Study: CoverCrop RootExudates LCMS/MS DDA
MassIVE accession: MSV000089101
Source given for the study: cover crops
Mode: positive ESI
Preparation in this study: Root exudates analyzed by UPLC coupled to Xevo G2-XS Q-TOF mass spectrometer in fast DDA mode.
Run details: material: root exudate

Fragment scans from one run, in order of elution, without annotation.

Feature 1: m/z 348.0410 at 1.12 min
<peaks>
81.0412   4.3
86.0945   8.1
86.0990   5.0
94.0411   4.3
112.0899   5.2
112.1128   4.1
127.0799   7.8
131.0519   6.5
136.0642   100.0
137.0672   16.8
147.0933   4.6
164.0727   4.8
170.0602   4.3
173.1302   20.0
174.1031   6.5
174.7930   4.3
183.1175   4.1
195.0873   4.6
229.0425   4.4
236.9506   4.8
284.1088   4.4
286.0639   4.8
302.1125   17.1
302.1296   10.2
303.1031   10.8
331.0963   4.8
</peaks>

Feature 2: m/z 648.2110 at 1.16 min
<peaks>
85.0225   21.4
97.0327   22.5
127.0407   36.0
139.0388   20.2
145.0603   100.0
163.0647   22.5
191.0553   23.6
193.0486   25.9
221.0996   58.4
226.0624   20.2
241.0703   55.1
244.1259   22.5
253.0652   27.0
268.0918   22.5
271.0726   20.2
271.0892   33.7
272.0931   21.4
288.0822   41.6
289.1081   33.7
289.1620   20.2
290.1047   28.1
302.1282   27.0
327.1389   23.6
333.0946   28.1
334.1366   20.2
398.0331   20.2
422.9690   22.5
433.1345   23.6
455.9143   34.8
468.8565   24.7
472.0021   24.7
473.2109   30.3
502.1798   28.1
549.9952   33.7
585.1494   21.4
631.2284   21.4
</peaks>

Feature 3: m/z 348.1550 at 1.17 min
<peaks>
70.0681   6.9
95.0907   8.4
99.9682   6.3
102.0572   11.7
111.9814   8.7
114.1004   7.5
115.0886   6.3
120.0633   7.2
128.1075   9.6
128.1156   6.3
129.1032   8.1
130.0508   15.3
138.0948   14.4
143.0642   6.3
170.9989   11.4
173.0646   8.7
173.1265   100.0
183.1054   12.0
183.1217   9.6
186.0991   9.0
186.9977   7.2
190.0870   8.4
195.0676   9.3
196.1403   7.8
197.1761   6.6
197.9934   8.4
221.9550   6.3
246.1563   6.3
271.1086   6.9
275.1034   7.2
289.1387   6.9
302.1111   13.8
302.1252   8.1
312.0040   8.1
330.1230   7.2
348.1520   10.8
</peaks>

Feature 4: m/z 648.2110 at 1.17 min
<peaks>
97.0300   15.4
109.0292   19.7
127.0437   76.1
128.0473   28.2
145.0528   100.0
147.0239   16.2
208.9637   17.9
241.0725   23.1
268.1169   25.6
271.0826   18.8
289.0881   37.6
307.0948   17.1
308.1035   32.5
343.0844   15.4
358.0667   18.8
361.1010   15.4
364.1636   46.1
379.2069   15.4
399.0802   29.9
423.0792   16.2
451.1356   18.8
484.1538   15.4
517.1408   15.4
576.0623   20.5
587.1255   29.9
603.2831   35.0
631.2372   15.4
632.1113   15.4
</peaks>

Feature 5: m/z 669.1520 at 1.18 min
<peaks>
118.0853   49.0
127.0394   36.7
157.1300   38.8
159.0645   42.9
187.0738   46.9
298.0902   44.9
329.0190   38.8
345.1106   40.8
352.0106   40.8
379.1389   63.3
438.1264   36.7
441.0228   100.0
443.1000   44.9
469.1392   40.8
472.0415   49.0
473.1010   36.7
495.9208   40.8
527.3414   38.8
528.1230   36.7
598.2093   40.8
600.2883   42.9
625.1774   42.9
652.2117   63.3
</peaks>

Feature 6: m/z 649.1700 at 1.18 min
<peaks>
127.0379   35.3
164.0776   35.3
226.0486   43.1
226.0721   39.2
241.0694   35.3
281.0456   39.2
299.0869   35.3
299.9935   35.3
307.1000   37.3
308.1114   100.0
315.2020   39.2
340.1665   47.1
366.1022   64.7
405.0119   41.2
420.0691   54.9
438.1648   43.1
440.1848   49.0
469.1139   39.2
478.9665   35.3
483.5507   35.3
501.1707   41.2
538.1055   39.2
551.0227   35.3
556.6779   47.1
590.1837   41.2
596.2099   35.3
</peaks>

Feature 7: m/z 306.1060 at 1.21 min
<peaks>
83.0543   10.4
84.0800   8.6
100.0393   7.4
106.0519   7.1
116.0646   6.8
121.0672   37.8
131.0420   12.2
132.0850   10.1
140.0942   10.1
142.0691   12.8
144.0852   8.3
149.0652   8.0
150.0851   13.3
150.0938   35.4
150.1006   27.4
152.0765   14.9
155.0507   7.1
156.1095   12.2
160.0932   8.0
168.0888   8.0
168.0999   8.0
171.0457   11.6
172.0603   12.8
174.0497   26.3
177.0825   14.0
178.0454   7.1
187.0604   15.5
196.0994   40.2
224.1144   13.4
235.0868   7.1
242.1196   100.0
242.1415   7.1
243.1270   8.6
260.1548   17.9
265.1486   8.0
288.1308   14.6
</peaks>

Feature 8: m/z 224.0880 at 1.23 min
<peaks>
83.0628   5.9
83.0866   5.6
85.0505   5.3
94.0303   14.7
95.0422   4.3
96.0439   9.0
105.0670   5.1
121.0716   4.2
122.0961   8.6
123.0445   6.8
124.0390   5.7
130.0581   4.7
132.0793   9.8
134.0238   12.1
134.0890   10.3
134.0964   31.5
136.1188   7.5
142.0886   4.2
146.1080   4.8
148.0642   5.7
148.0848   6.2
162.0936   100.0
163.0951   7.0
165.1427   4.5
180.1037   39.7
188.1068   5.6
190.0565   6.5
207.1404   7.3
208.1378   4.3
</peaks>

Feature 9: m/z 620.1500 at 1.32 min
<peaks>
129.1112   56.4
131.0480   46.1
210.0486   100.0
270.0237   51.3
296.0904   74.4
325.0470   46.1
342.1332   74.4
357.1959   46.1
393.2137   76.9
442.6928   46.1
459.1646   71.8
460.0793   46.1
463.1314   48.7
487.1194   56.4
504.1164   56.4
</peaks>

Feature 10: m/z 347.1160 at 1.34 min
<peaks>
70.0666   4.0
93.0438   7.0
99.0465   4.0
107.0603   12.9
119.0649   5.6
121.0776   30.1
123.0641   5.6
131.0595   12.4
149.0710   90.7
150.0765   10.2
161.0264   9.9
167.0771   18.8
167.0872   42.2
168.0961   9.0
185.0923   100.0
246.9871   5.4
252.0724   4.5
283.0529   5.4
302.1242   7.3
304.1590   5.1
</peaks>

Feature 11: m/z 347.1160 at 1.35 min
<peaks>
95.0577   7.0
107.0587   8.2
108.0633   4.2
112.0350   4.5
112.1108   4.0
114.1005   4.0
115.0081   4.0
119.0615   9.4
123.0584   16.8
128.0446   5.0
128.9758   4.0
131.0558   14.9
149.0721   68.3
157.0634   7.9
164.1040   7.9
167.0673   4.5
167.0804   26.3
167.0905   38.8
168.0803   7.0
177.1079   4.9
185.0938   100.0
186.0770   4.4
188.1209   9.2
191.0847   6.9
242.8400   4.2
245.0398   4.0
279.0345   4.9
304.1107   9.6
312.0797   5.5
</peaks>

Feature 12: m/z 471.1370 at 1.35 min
<peaks>
130.1066   25.7
132.0312   27.1
144.0818   27.1
180.9884   27.1
192.0552   32.9
211.0809   28.6
215.0465   28.6
217.0207   28.6
218.0951   28.6
219.0862   38.6
240.0564   32.9
242.0332   30.0
245.1247   28.6
248.1187   30.0
250.0014   41.4
251.0937   25.7
253.0592   34.3
267.1775   47.1
268.0354   27.1
273.1300   50.0
281.0453   27.1
282.1750   27.1
292.1168   30.0
292.1460   58.6
310.1107   28.6
323.9796   32.9
342.1092   30.0
355.1262   25.7
373.1489   100.0
381.1357   31.4
424.0864   28.6
428.1633   25.7
430.9830   51.4
448.5246   35.7
453.1484   25.7
</peaks>

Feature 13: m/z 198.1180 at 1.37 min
<peaks>
59.0500   5.5
60.0518   4.7
98.0971   5.5
105.0723   7.0
107.0748   5.2
117.0745   5.2
121.0974   6.2
122.0942   46.2
122.1010   46.2
123.0816   100.0
123.1035   4.9
124.0752   5.9
124.0830   8.5
138.0602   5.5
153.1172   4.0
157.0692   4.6
</peaks>

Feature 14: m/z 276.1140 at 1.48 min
<peaks>
70.0709   15.6
76.0330   6.8
85.0259   8.6
86.0970   27.4
87.0263   6.3
88.0404   32.2
97.0278   23.2
97.0553   12.0
98.0967   24.2
110.0630   19.7
112.0385   16.7
115.0423   7.7
117.0664   6.3
127.0359   9.7
128.1066   6.7
128.1162   32.8
132.0989   10.2
135.0838   9.1
137.0967   6.6
138.0584   6.3
139.0807   11.1
143.0604   18.4
155.0677   7.5
161.0713   14.3
164.1034   41.6
164.1123   25.3
168.1021   15.6
170.1174   9.5
173.0789   8.4
194.1238   7.7
210.1114   51.7
211.1179   16.1
212.1126   10.9
212.1282   8.6
230.1395   100.0
231.1486   15.4
</peaks>

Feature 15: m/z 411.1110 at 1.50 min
<peaks>
100.1167   23.9
114.1025   20.5
122.0638   34.2
139.0874   21.4
140.0707   21.4
152.0727   18.8
162.0982   45.3
164.0722   20.5
166.0924   18.0
175.0106   19.7
177.0198   28.2
185.9935   16.2
191.0584   19.7
191.0851   18.8
196.8842   17.1
202.9974   18.0
220.1262   18.0
225.0800   17.1
226.1356   16.2
231.0317   32.5
232.7664   21.4
243.0411   23.1
262.1425   19.7
268.0052   17.1
268.0834   20.5
273.0699   40.2
278.0699   17.1
296.0491   21.4
296.9720   24.8
313.0577   17.1
326.2199   18.0
341.1351   32.5
351.2014   18.8
353.1011   23.1
381.1130   18.0
381.1390   100.0
</peaks>

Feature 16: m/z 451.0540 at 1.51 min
<peaks>
96.0438   7.4
100.1132   5.4
116.0676   4.3
121.0289   17.3
130.0941   4.3
138.9750   4.3
154.9695   4.3
164.1036   8.5
171.0794   9.8
175.0593   15.0
201.0967   7.2
215.0529   6.7
222.0026   4.3
225.1275   5.9
237.0368   10.2
238.0850   4.8
244.0257   5.9
245.0315   5.4
254.0124   5.6
259.0197   100.0
259.0331   17.8
260.0182   8.7
265.1295   5.2
275.0220   8.2
277.0185   6.1
288.0127   6.7
316.1460   5.2
317.1840   7.6
325.0745   4.3
326.1430   5.4
346.1021   5.2
358.9020   5.0
387.0602   7.8
407.0711   4.8
434.0478   4.8
435.0764   6.9
</peaks>

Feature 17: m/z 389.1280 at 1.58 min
<peaks>
73.0295   12.2
83.0950   7.5
86.0948   7.2
97.0298   7.8
99.0384   7.8
100.1102   8.0
100.1216   9.1
103.0382   6.4
122.0623   6.1
125.0625   6.9
163.0931   14.1
164.9273   12.5
167.0834   15.5
168.0838   7.2
179.0926   6.9
181.0701   7.5
186.0486   11.1
206.0198   7.5
209.0928   14.4
219.1007   6.9
225.1269   15.2
227.1017   100.0
227.1209   15.5
228.1019   21.1
228.1105   21.8
229.0877   6.1
229.1245   17.4
232.1143   7.8
244.0308   10.2
244.1462   7.2
246.1299   10.2
251.9091   8.9
254.1308   7.5
255.0427   11.6
301.0830   10.5
305.1717   6.9
</peaks>

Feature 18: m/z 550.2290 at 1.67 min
<peaks>
127.0388   19.8
163.9849   26.4
175.0115   17.0
186.9649   17.0
199.9563   22.6
210.0444   18.9
218.0981   17.9
222.0184   34.0
252.1533   18.9
254.0934   18.9
309.8843   19.8
321.0589   40.6
326.0671   27.4
351.0485   17.0
352.1769   28.3
356.9539   18.9
370.1647   17.0
370.1851   59.4
371.1757   17.9
371.1906   21.7
373.0807   17.0
388.2134   29.2
403.0333   21.7
409.1559   17.0
448.0732   18.9
462.0459   19.8
466.1172   21.7
508.1559   24.5
532.2150   52.8
532.2423   100.0
533.2478   18.9
548.0579   21.7
</peaks>

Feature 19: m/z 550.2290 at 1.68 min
<peaks>
146.0598   25.1
203.0765   8.0
252.1667   7.2
261.9747   7.2
283.9847   12.0
303.1390   12.0
317.1737   10.8
322.0861   8.0
342.1938   10.4
352.1792   10.0
354.1219   7.2
359.0367   8.0
361.1253   8.0
366.1286   8.0
367.1715   10.0
370.1890   81.7
371.1811   7.2
373.0385   7.6
403.9961   9.6
404.0948   12.0
406.1986   8.0
416.0156   7.2
460.0136   9.2
461.1460   10.0
508.2061   9.6
514.2229   9.6
532.2377   100.0
532.2805   18.3
</peaks>

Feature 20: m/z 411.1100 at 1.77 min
<peaks>
104.1058   46.2
120.0805   100.0
120.0887   40.0
121.0835   36.9
130.0509   30.8
144.0851   56.9
152.0560   95.4
152.0685   30.8
168.0347   30.8
168.9962   43.1
177.0857   33.8
192.1012   38.5
202.0914   50.8
207.0749   30.8
213.0827   36.9
219.0025   30.8
219.1123   33.8
233.0893   35.4
233.9930   58.5
236.1619   43.1
247.0531   55.4
249.0882   77.0
250.1193   47.7
264.9909   43.1
276.0878   30.8
277.0784   40.0
297.1549   33.8
347.6610   33.8
347.9590   55.4
348.1672   36.9
351.1541   36.9
366.1548   47.7
375.1400   32.3
381.1165   63.1
381.1404   61.5
382.1349   30.8
</peaks>

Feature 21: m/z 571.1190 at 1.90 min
<peaks>
138.0656   8.0
150.9310   4.7
166.0800   7.5
188.0739   4.7
192.1001   5.3
194.0590   4.7
211.1127   5.3
219.1418   8.2
242.9967   46.3
243.0118   10.2
245.1041   9.4
260.0034   9.8
260.1003   8.4
309.0500   6.9
323.0945   6.5
338.0845   4.5
343.1086   7.6
360.0792   4.7
361.0594   5.1
362.0620   8.2
373.1393   4.7
374.0883   5.9
378.1162   7.8
389.0881   8.8
406.0041   8.4
406.0887   5.7
406.1736   5.1
407.0206   16.5
407.0686   100.0
407.0916   10.0
408.0865   9.2
428.2067   7.8
463.2617   4.9
482.1722   6.1
482.2209   7.3
535.2112   4.5
</peaks>

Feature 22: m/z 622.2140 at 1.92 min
<peaks>
167.0831   15.5
184.8955   18.6
185.0919   12.4
222.0711   14.3
243.0018   16.2
267.1567   12.4
270.1249   31.7
280.1070   27.9
280.1215   29.2
292.1247   12.4
298.1170   42.9
299.1122   22.4
347.0776   23.0
347.1012   100.0
352.1068   18.0
365.1106   65.2
372.0670   14.3
380.3329   13.1
385.0598   14.3
390.1084   32.3
391.1367   17.4
395.9580   18.0
403.1574   22.4
443.1762   13.1
448.0366   13.1
457.0262   19.3
457.0497   17.4
461.1652   72.7
492.1475   14.9
508.1476   14.4
508.1684   23.5
511.1762   17.4
531.1506   15.5
564.1299   13.1
569.2087   14.9
578.2386   13.1
</peaks>

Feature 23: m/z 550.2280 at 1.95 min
<peaks>
268.1583   4.2
352.1745   6.5
370.1866   77.8
371.1957   8.3
514.2162   6.9
514.2377   6.9
532.2402   100.0
533.2358   18.9
533.2543   19.5
</peaks>

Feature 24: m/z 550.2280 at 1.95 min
<peaks>
370.1779   23.2
370.1921   33.9
371.1864   5.2
371.2006   5.2
514.2309   17.0
515.2267   4.2
532.2396   100.0
533.2403   17.2
533.2787   4.3
</peaks>

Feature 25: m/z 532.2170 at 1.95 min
<peaks>
61.0292   19.8
127.0334   24.2
133.0633   18.0
144.0822   33.2
162.0174   18.0
190.1243   36.8
192.0529   18.0
202.1217   61.1
213.1186   18.0
214.0879   18.9
225.0542   19.8
226.0566   18.9
227.1126   27.8
235.1165   33.2
238.0376   25.1
256.0884   21.6
259.0745   19.8
281.1407   28.7
295.0921   35.9
306.1654   18.0
340.1617   18.9
345.7675   27.8
361.9643   25.1
364.1275   21.6
370.1717   32.9
370.1936   100.0
371.2072   19.8
386.9355   22.5
397.0749   20.7
404.0962   18.9
449.1502   24.2
461.9739   25.1
472.1635   22.5
491.5603   21.6
514.0211   26.0
514.1828   27.0
</peaks>

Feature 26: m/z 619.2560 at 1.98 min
<peaks>
104.1101   39.0
112.0900   50.5
114.0567   33.7
135.8576   22.1
175.0356   24.2
231.1254   21.1
237.9891   25.3
243.0977   65.3
248.1592   82.1
249.1622   27.4
266.1166   21.1
277.0847   34.7
336.2012   25.3
341.1094   25.3
355.2020   22.1
373.0405   33.7
373.1441   100.0
374.1007   26.3
377.1876   35.8
389.2951   26.3
409.2016   25.3
413.1583   72.7
427.1903   23.2
436.2084   45.3
460.1184   32.6
479.0609   23.2
488.2309   23.2
498.2122   22.1
537.1191   26.3
573.8221   27.4
575.2740   44.2
576.2405   29.5
601.2428   41.1
601.2944   83.1
602.1730   29.5
602.1874   82.8
</peaks>

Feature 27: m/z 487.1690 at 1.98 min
<peaks>
130.0747   6.6
144.0641   7.2
146.0599   100.0
162.0737   7.5
183.0873   8.4
199.0726   19.3
205.0642   15.3
207.0646   7.5
231.1007   19.0
232.1227   6.3
243.1267   6.9
255.1092   12.7
262.1749   15.0
265.1047   6.6
266.0910   6.9
273.1119   16.7
287.1301   6.9
293.1550   6.1
325.1800   6.3
326.1275   7.8
326.1548   7.2
335.1414   7.2
338.0205   6.1
343.0502   6.9
355.1268   6.9
377.1113   9.2
384.1551   6.9
402.0534   6.6
406.7769   12.7
408.0887   7.8
424.0593   6.1
427.1682   10.4
433.2088   6.1
442.1992   6.6
445.0800   10.7
445.2645   6.6
</peaks>

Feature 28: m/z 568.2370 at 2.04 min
<peaks>
130.0515   32.7
172.1402   66.3
178.1214   40.6
185.0536   23.8
190.1257   24.8
208.1264   69.3
226.1478   20.8
227.1603   60.4
228.1611   38.6
242.0722   24.8
242.1415   100.0
244.1606   25.8
262.1696   79.2
264.1174   32.7
283.1468   21.8
287.1826   40.6
294.1009   27.7
295.0560   28.7
297.0119   29.7
298.1298   27.7
311.1059   21.8
341.0674   26.7
388.1960   23.8
390.9381   24.8
391.1715   21.8
400.0557   25.8
404.2180   45.6
408.2676   62.4
419.1783   25.8
434.1317   29.7
480.0366   22.8
490.1318   25.8
509.1789   53.5
548.6013   35.6
550.2512   89.0
551.2728   25.8
</peaks>

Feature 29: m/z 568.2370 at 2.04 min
<peaks>
85.0341   37.9
112.0882   18.9
145.0507   16.0
156.0815   29.9
172.1306   44.4
178.1274   62.8
209.1299   16.1
216.1200   16.0
227.1561   18.9
242.1320   18.2
243.1456   24.0
244.1517   92.1
244.1680   45.5
253.1110   16.8
262.1638   56.1
311.1763   16.8
326.9826   17.5
327.1562   34.2
328.1064   18.2
391.1313   18.9
398.1650   16.0
404.1991   36.4
406.2034   45.1
407.2263   31.3
419.1922   16.0
428.1435   27.7
435.1206   21.1
457.6930   17.5
488.1188   17.5
490.2322   18.9
523.0236   24.0
527.2202   29.1
532.2474   27.7
533.2520   35.0
550.2429   100.0
550.2643   85.0
</peaks>

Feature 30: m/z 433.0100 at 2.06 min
<peaks>
88.0445   11.8
127.0470   15.5
127.0965   9.6
130.0528   13.2
142.0877   6.8
145.0404   8.2
157.0576   13.2
159.0845   11.0
167.0302   6.8
167.0403   17.8
182.0869   9.3
185.0414   100.0
186.0818   6.8
187.1193   11.5
189.1332   6.8
199.0600   16.3
201.1272   8.5
203.1154   13.5
204.1144   7.3
205.0578   7.3
215.0765   6.8
221.0804   8.2
221.9842   6.8
237.1255   15.5
238.1324   36.9
245.0686   11.3
252.0903   7.3
255.0922   9.3
269.1001   9.3
271.1299   11.0
271.1588   16.1
288.1165   10.4
353.0803   7.3
376.1606   8.2
376.1844   11.0
389.1721   7.9
</peaks>

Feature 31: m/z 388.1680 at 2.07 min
<peaks>
86.0954   16.7
101.0261   14.9
102.0582   15.4
109.0867   12.6
124.0737   14.0
129.1010   13.5
138.0529   14.5
142.9479   14.0
143.0741   24.4
157.1102   14.9
160.0801   12.6
168.0568   13.5
171.1293   13.1
178.0897   14.9
181.0952   12.2
195.0738   12.6
197.1276   28.0
199.1090   14.9
209.0874   14.5
224.0984   14.0
227.0969   19.4
227.1238   12.6
229.0821   16.7
250.1442   19.9
251.3000   11.7
255.1121   13.1
278.3165   12.6
310.1735   11.7
327.1257   12.2
342.1133   15.4
342.1835   12.2
370.1762   49.4
370.1894   100.0
370.2069   18.1
371.1192   19.4
372.1721   23.9
</peaks>

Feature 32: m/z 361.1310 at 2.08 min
<peaks>
86.0967   12.2
86.1023   8.3
109.0676   7.7
109.0748   26.5
109.0831   13.4
120.0692   6.6
121.0748   18.7
121.0819   19.0
122.0837   10.1
130.0546   6.9
130.0957   8.0
137.0685   6.9
143.1193   8.0
147.0660   6.6
147.0733   5.4
156.0195   7.5
157.9907   5.3
158.0027   6.4
163.0872   45.8
164.0926   9.0
171.0372   6.7
181.0940   20.9
181.1040   12.1
183.1454   7.5
199.0752   8.0
199.1069   100.0
200.1112   15.9
201.0147   7.2
205.0170   8.0
212.0928   7.2
213.0679   5.6
236.1074   6.0
260.1043   6.0
271.1285   5.4
274.1159   5.8
347.1950   6.1
</peaks>

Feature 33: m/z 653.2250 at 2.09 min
<peaks>
82.0340   6.3
92.0528   18.1
116.1069   8.4
120.0763   6.0
130.0497   5.7
158.0958   8.4
167.0804   6.0
183.0743   5.4
183.0812   12.8
185.0921   100.0
185.1123   5.4
186.0970   22.3
247.1400   11.1
291.1535   5.7
294.0903   6.6
294.1179   5.7
310.1195   5.7
312.0584   10.8
314.1342   6.3
369.1367   9.0
376.1259   6.3
383.1151   5.7
392.1328   6.9
399.1326   9.0
430.1609   5.4
432.0993   9.9
473.1960   9.9
490.2275   6.0
491.1748   6.0
491.2020   7.2
520.2434   5.7
573.2343   6.9
593.0240   16.0
610.7762   7.2
635.2375   7.2
636.1611   13.8
</peaks>

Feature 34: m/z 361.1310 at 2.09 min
<peaks>
85.0328   5.8
86.0958   5.8
86.1064   6.9
97.0293   9.5
109.0811   6.1
110.9441   8.6
121.0761   25.3
122.0821   8.1
130.0515   6.5
132.0162   6.1
135.0891   5.4
137.0723   9.8
138.0708   5.5
141.0740   5.2
143.1319   8.8
153.0772   9.8
163.0871   61.7
164.0908   19.1
169.0589   6.8
173.0236   5.5
173.0848   5.2
174.0959   11.0
181.0977   76.5
181.1060   23.4
199.1071   100.0
199.1297   5.7
200.1061   7.0
200.1153   6.3
216.9741   5.8
221.9889   5.4
229.1227   11.9
258.1335   6.6
261.0698   5.7
272.1136   5.9
292.1088   6.4
299.0307   5.5
</peaks>

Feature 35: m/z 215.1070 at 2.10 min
<peaks>
55.0537   12.6
55.0598   6.7
70.0659   88.5
70.0717   19.4
72.0779   23.3
72.0837   33.7
74.0256   24.0
83.0885   7.0
88.0410   22.5
116.0328   5.1
116.0707   100.0
117.0765   4.5
</peaks>

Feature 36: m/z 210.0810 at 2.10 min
<peaks>
70.0710   13.6
71.0455   8.2
77.0422   8.2
98.9885   7.6
110.0772   10.1
113.1066   7.3
114.0570   11.1
115.0528   14.9
116.0488   7.6
118.0701   11.1
121.0902   100.0
121.0989   20.4
122.0900   22.9
122.0983   31.1
123.0899   12.7
129.0631   7.6
131.0725   7.6
135.1058   7.6
139.0136   18.7
140.0509   9.6
141.0354   13.6
146.0572   14.4
146.0647   21.1
147.0659   19.7
148.1072   10.1
151.0899   9.8
156.0694   8.6
164.0701   7.6
164.1062   50.0
164.1183   20.9
165.0317   8.9
165.1200   13.3
167.0049   12.0
174.1284   8.6
182.0919   11.4
197.0568   8.6
</peaks>

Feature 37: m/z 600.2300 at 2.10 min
<peaks>
130.0528   9.7
155.0778   17.9
202.0794   7.3
210.1128   100.0
211.1161   8.2
212.1288   8.8
240.1236   47.5
241.0816   8.5
246.1444   7.6
248.1549   10.9
258.1360   16.1
272.0887   9.7
276.1366   34.2
276.1533   55.3
287.1479   14.4
294.1437   7.6
328.0973   7.6
332.0195   8.2
357.0006   12.9
370.1436   7.6
374.1798   12.6
392.1900   11.7
412.9618   12.0
420.1779   14.7
420.1946   30.4
443.1797   7.3
455.1828   15.5
493.1999   20.8
500.1706   9.1
536.2526   7.6
537.0907   7.3
539.6512   10.9
554.8423   7.9
564.2238   12.6
582.2335   12.6
582.2873   11.7
</peaks>

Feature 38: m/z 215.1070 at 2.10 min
<peaks>
55.0532   5.8
55.0565   4.2
70.0264   4.1
70.0659   67.6
71.0679   6.0
72.0814   50.5
74.0239   8.4
74.0292   5.5
83.0841   9.8
88.0389   18.1
88.0457   5.3
116.0335   4.8
116.0705   100.0
134.0427   4.5
</peaks>

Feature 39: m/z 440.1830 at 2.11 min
<peaks>
70.0679   6.6
109.0873   6.4
112.1103   12.1
116.0771   6.4
122.0379   8.1
145.0501   14.0
167.0854   6.2
169.0784   5.9
178.1337   5.9
180.0208   5.9
188.0023   7.8
200.1342   6.2
222.9141   10.0
222.9501   5.9
224.0985   7.8
224.1334   13.0
242.1370   52.2
244.0513   7.1
259.1154   10.4
260.0399   7.4
260.1537   100.0
261.1526   12.7
262.1084   7.1
267.1091   8.5
268.1223   5.9
278.1578   15.6
280.1041   7.4
312.1083   9.7
326.0905   9.7
365.9210   8.8
389.0797   6.4
389.1763   7.8
408.7444   18.0
422.2094   36.8
423.2066   38.0
423.2166   14.1
</peaks>

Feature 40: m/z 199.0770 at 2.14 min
<peaks>
69.0709   10.4
70.0629   8.8
72.9422   7.7
81.0353   13.2
84.0503   8.4
97.0424   10.5
103.0582   9.0
106.9916   7.6
107.0616   22.1
108.0669   15.4
108.0707   8.9
108.0823   11.6
109.0747   80.9
109.0833   16.4
110.0618   7.6
115.0545   12.2
116.9776   7.8
117.0432   7.4
119.0495   8.2
119.0613   9.5
120.0677   7.8
121.0770   100.0
124.0822   7.6
126.0536   17.4
127.0567   12.2
128.0679   9.5
133.0759   9.0
133.0829   10.1
135.0925   47.5
137.0648   8.4
140.0420   9.2
140.0481   7.7
145.0783   25.2
163.0871   22.1
172.0744   8.0
183.0977   7.1
</peaks>
